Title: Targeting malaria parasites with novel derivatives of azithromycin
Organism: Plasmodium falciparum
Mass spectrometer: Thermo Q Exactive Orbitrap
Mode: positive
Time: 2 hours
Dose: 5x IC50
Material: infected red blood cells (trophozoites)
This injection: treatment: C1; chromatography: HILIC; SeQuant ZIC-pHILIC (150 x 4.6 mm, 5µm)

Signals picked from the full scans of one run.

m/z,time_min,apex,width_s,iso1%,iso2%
351.250,2.89,2.6e5,122,12,-
234.077,3.45,3.0e5,8,10,-
819.511,3.52,2.9e5,13,66,-
793.497,3.53,4.1e5,13,48,-
797.529,3.55,1.1e6,11,49,-
771.513,3.55,1.0e6,11,45,-
795.511,3.55,6.1e5,13,59,-
213.099,3.55,3.0e5,18,-,-
171.113,3.55,2.2e5,17,-,-
769.497,3.56,6.0e5,11,43,-
778.560,3.56,3.5e5,11,42,-
792.573,3.58,6.7e6,11,45,28
766.557,3.58,5.6e6,12,45,-
790.557,3.58,4.9e6,11,43,-
814.557,3.58,1.8e6,11,44,-
577.516,3.58,1.3e6,11,42,9
816.572,3.58,1.0e6,11,46,-
575.501,3.58,6.2e5,11,44,-
775.545,3.58,4.8e5,11,78,-
605.545,3.58,3.8e5,11,36,-
88.064,3.58,3.4e5,10,-,-
747.515,3.58,3.1e5,11,58,-
85.173,3.58,3.0e5,8,-,-
87.840,3.58,2.5e5,10,-,-
764.542,3.59,3.4e6,11,44,-
812.542,3.59,2.3e6,12,49,-
786.526,3.59,1.9e6,12,46,-
603.531,3.59,1.1e6,13,50,-
749.530,3.59,6.5e5,10,54,-
601.516,3.59,6.1e5,12,33,-
840.572,3.59,5.7e5,11,46,-
808.510,3.59,4.3e5,11,-,-
773.528,3.59,3.5e5,11,60,-
842.586,3.59,3.1e5,10,58,28
599.500,3.59,2.7e5,12,53,-
762.526,3.61,9.9e5,12,49,-
738.525,3.61,3.3e5,8,52,-
788.542,3.62,4.5e6,12,46,-
810.526,3.62,1.4e6,11,52,-
836.541,3.62,7.5e5,12,64,-
834.525,3.62,4.7e5,13,51,-
87.616,3.62,2.4e5,9,-,-
784.511,3.64,7.3e5,12,47,-
838.555,3.64,6.4e5,11,53,-
880.588,3.64,2.2e5,10,45,-
1194.818,3.66,2.8e5,10,73,-
87.399,3.67,2.3e5,6,-,-
642.305,3.67,2.1e5,8,-,-
638.571,3.69,4.0e6,8,44,14
636.555,3.69,3.6e6,9,41,-
634.540,3.69,2.1e6,8,51,-
660.555,3.69,1.8e6,8,47,-
610.540,3.69,1.7e6,9,47,-
612.555,3.69,1.6e6,8,41,10
658.539,3.69,1.1e6,8,55,-
632.524,3.69,6.6e5,9,46,-
608.524,3.69,6.0e5,7,31,-
669.334,3.69,5.1e5,7,38,-
664.584,3.69,2.7e5,6,-,-
650.534,3.69,2.6e5,7,-,-
276.728,3.69,2.5e5,226,-,-
662.570,3.70,8.9e5,8,39,-
686.570,3.70,5.8e5,7,-,-
584.524,3.70,5.1e5,9,37,-
339.288,3.70,3.8e5,7,-,-
680.472,3.70,3.6e5,4,-,-
663.453,3.70,3.0e5,9,-,-
642.435,3.70,2.6e5,6,54,-
624.555,3.70,2.4e5,6,-,-
654.331,3.70,2.2e5,11,-,-
641.303,3.72,6.1e5,9,-,-
613.271,3.72,4.1e5,10,-,-
656.524,3.72,2.5e5,8,-,-
86.952,3.73,5.2e5,5,-,-
681.480,3.73,3.0e5,4,-,-
742.532,3.76,1.1e6,16,48,-
813.617,3.76,7.5e5,22,-,-
745.554,3.76,5.9e5,25,-,-
838.625,3.76,4.9e5,15,-,-
89.842,3.76,4.1e5,6,-,-
391.284,3.76,3.8e5,19,-,-
808.462,3.76,3.5e5,27,67,-
716.519,3.78,1.7e6,30,-,-
739.509,3.78,6.1e5,16,-,-
794.569,3.78,5.5e5,13,-,-
833.587,3.78,4.6e5,9,-,-
429.373,3.78,4.5e5,11,-,-
87.735,3.78,3.8e5,12,-,-
811.602,3.79,2.3e6,27,-,-
834.599,3.79,1.7e6,24,-,-
740.521,3.79,1.6e6,29,43,-
836.613,3.79,1.5e6,26,62,-
768.547,3.79,7.4e5,16,-,-
796.584,3.79,4.8e5,18,65,-
87.287,3.79,3.3e5,6,-,-
772.583,3.81,1.6e6,26,48,-
744.546,3.81,1.6e6,27,-,-
791.626,3.81,4.1e5,14,-,-
827.598,3.81,3.7e5,15,-,-
830.566,3.81,3.7e5,4,-,-
690.505,3.81,2.7e5,19,-,-
808.583,3.82,7.6e6,26,56,-
775.606,3.82,1.5e6,35,-,-
770.565,3.82,6.4e5,7,46,-
824.579,3.82,4.1e5,5,-,-
87.063,3.82,3.6e5,11,-,-
765.526,3.82,3.3e5,7,-,-
806.568,3.84,3.3e6,25,62,-
718.535,3.84,1.2e6,49,52,-
87.400,3.84,1.1e6,11,-,-
760.439,3.84,6.4e5,16,-,-
804.551,3.84,4.6e5,15,-,-
814.624,3.84,4.4e5,10,-,-
628.383,3.84,2.6e5,16,-,-
812.612,3.85,1.9e6,24,-,-
86.952,3.85,8.1e5,21,-,-
786.599,3.87,2.2e7,32,46,-
782.567,3.87,1.4e7,36,47,-
784.583,3.87,1.4e7,32,-,-
810.598,3.87,4.9e6,32,-,-
780.552,3.87,4.6e6,34,-,-
747.571,3.87,2.2e6,29,-,-
832.583,3.87,8.2e5,17,-,-
87.176,3.87,7.6e5,14,-,-
714.506,3.87,6.0e5,15,-,-
87.511,3.87,5.5e5,16,-,-
89.842,3.87,4.7e5,9,-,-
685.550,3.87,4.2e5,8,-,-
419.348,3.87,2.1e5,9,-,-
788.614,3.89,1.5e7,37,44,14
338.341,3.89,9.7e5,50,34,-
835.603,3.89,8.7e5,20,-,-
87.624,3.89,8.3e5,20,-,-
754.536,3.90,8.9e5,20,51,-
826.594,3.90,7.5e5,22,-,-
717.523,3.90,7.1e5,20,-,-
431.312,3.90,3.2e5,9,-,-
760.583,3.92,9.8e7,35,47,13
758.568,3.92,3.5e7,32,45,-
376.342,3.92,2.8e7,48,22,4
732.553,3.92,1.3e7,33,44,-
359.315,3.92,1.2e7,45,25,3
785.587,3.92,6.2e6,31,-,-
746.567,3.92,4.7e6,34,-,-
774.601,3.92,2.9e6,36,-,-
404.373,3.92,1.1e6,18,-,-
748.578,3.92,9.8e5,29,-,-
813.683,3.92,9.1e5,46,60,-
776.603,3.92,5.8e5,12,-,-
190.144,3.92,4.8e5,20,-,-
379.237,3.92,4.6e5,13,-,-
734.567,3.93,5.7e6,39,44,9
341.304,3.93,3.5e6,37,24,-
781.555,3.93,2.2e6,32,-,-
706.537,3.93,1.9e6,31,50,-
684.546,3.93,1.7e6,61,-,-
391.317,3.93,7.2e5,5,-,-
780.432,3.93,5.6e5,16,-,-
267.268,3.93,4.6e5,5,-,-
87.735,3.93,4.2e5,7,-,-
756.553,3.95,4.1e6,30,50,-
798.560,3.95,1.3e6,27,76,-
355.285,3.95,2.6e5,12,-,-
313.273,3.96,1.1e7,33,24,-
730.534,3.96,1.9e6,35,52,-
738.506,3.96,1.1e6,27,-,-
704.520,3.96,6.0e5,19,53,-
87.176,3.96,6.0e5,7,-,-
728.520,3.96,5.0e5,13,-,-
405.376,3.96,4.6e5,8,-,-
362.326,3.96,4.0e5,12,-,-
267.172,3.98,1.3e6,14,-,-
239.237,3.98,1.1e6,34,-,-
687.576,3.98,5.3e5,16,-,-
279.159,3.98,4.2e5,15,-,-
357.299,3.98,3.7e5,15,-,-
375.310,3.99,4.6e5,13,-,-
285.242,3.99,4.1e5,7,-,-
348.310,4.01,5.7e7,44,21,3
331.284,4.01,3.2e7,45,23,3
683.542,4.01,4.1e6,59,-,-
390.321,4.01,8.3e5,14,-,-
811.668,4.01,4.5e5,23,-,-
282.279,4.01,4.0e5,7,-,-
769.552,4.01,3.7e5,8,-,-
320.279,4.02,1.3e6,30,-,-
303.253,4.02,1.2e6,23,-,-
686.573,4.02,1.0e6,32,-,-
720.551,4.02,8.1e5,23,43,-
315.174,4.04,4.0e5,10,-,-
348.287,4.04,2.4e5,8,-,-
336.326,4.05,3.0e5,16,-,-
89.842,4.05,2.2e5,6,-,-
432.238,4.07,9.6e5,16,-,-
87.624,4.07,5.1e5,6,-,-
729.589,4.07,3.5e5,20,-,-
105.070,4.07,3.3e5,11,-,-
404.206,4.08,1.2e7,16,23,4
387.180,4.08,4.9e6,20,29,-
701.557,4.08,7.5e5,25,-,-
